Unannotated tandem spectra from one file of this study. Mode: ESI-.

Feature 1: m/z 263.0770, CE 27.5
mz: 59.012 175.039 83.049 97.065 164.070 137.096 71.013 85.028 113.023 147.044 245.081 57.033 133.068 165.127
RA: 1000 195 81 68 44 38 29 29 29 29 27 25 23 21

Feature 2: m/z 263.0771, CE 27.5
mz: 133.068 59.012 221.085 203.073 87.008 134.071 87.026
RA: 1000 290 166 56 42 31 23

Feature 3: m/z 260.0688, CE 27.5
mz: 161.023 260.069 232.074 151.039 189.019 162.030 202.022 190.023 233.078 173.060 245.077 214.064 215.069
RA: 1000 752 747 195 102 73 53 38 38 25 23 21 21

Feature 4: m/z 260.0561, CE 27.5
mz: 201.042 216.066 260.056 173.047 202.046 245.033 217.069
RA: 1000 503 327 91 49 32 31

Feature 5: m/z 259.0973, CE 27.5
mz: 244.074 259.097 229.050 245.077 201.055 147.008 173.060 123.008 230.053 176.083 157.065 185.060
RA: 1000 622 319 84 71 34 32 29 27 24 21 21

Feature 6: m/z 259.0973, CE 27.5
mz: 244.074 259.097 245.077 201.018 243.065 97.028 216.079 229.050 160.015 163.076 123.008 121.028 185.060 189.018
RA: 1000 612 97 50 45 43 40 36 27 26 24 23 22 22

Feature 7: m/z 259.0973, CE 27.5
mz: 201.019 259.097 189.018 202.022 244.074 229.050 243.066 190.022
RA: 1000 843 496 62 37 35 35 32

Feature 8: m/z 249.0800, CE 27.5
mz: 119.052 207.069 189.058 96.968 87.008 78.958 59.012 120.056 58.995
RA: 1000 106 99 95 90 57 51 27 23

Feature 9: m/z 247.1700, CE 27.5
mz: 247.170 184.002 71.012 231.138
RA: 1000 7 6 6

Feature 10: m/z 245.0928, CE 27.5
mz: 74.023 203.082 245.093 116.049 116.034 98.023 58.028 70.028 142.065 201.103 130.065 159.092 204.085 72.008 72.044 117.053 186.055
RA: 1000 882 805 310 304 244 221 179 79 73 62 61 47 46 42 20 20

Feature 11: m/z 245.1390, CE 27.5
mz: 203.128 59.012 157.122 209.118 201.112 204.132 245.139 127.112 71.049 227.071 57.033
RA: 1000 367 116 95 89 78 46 32 30 29 23

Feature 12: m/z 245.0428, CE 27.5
mz: 78.958 152.995 245.043 171.005 96.968 59.012 70.992 174.031 87.007 72.992 202.950 140.017
RA: 1000 724 498 326 78 40 39 34 33 26 24 20

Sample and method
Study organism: Citrus trifoliata
Mass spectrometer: Q Exactive
Study: Reference metabolome of Citrus trifoliata, several tissues, redundant spectra removed
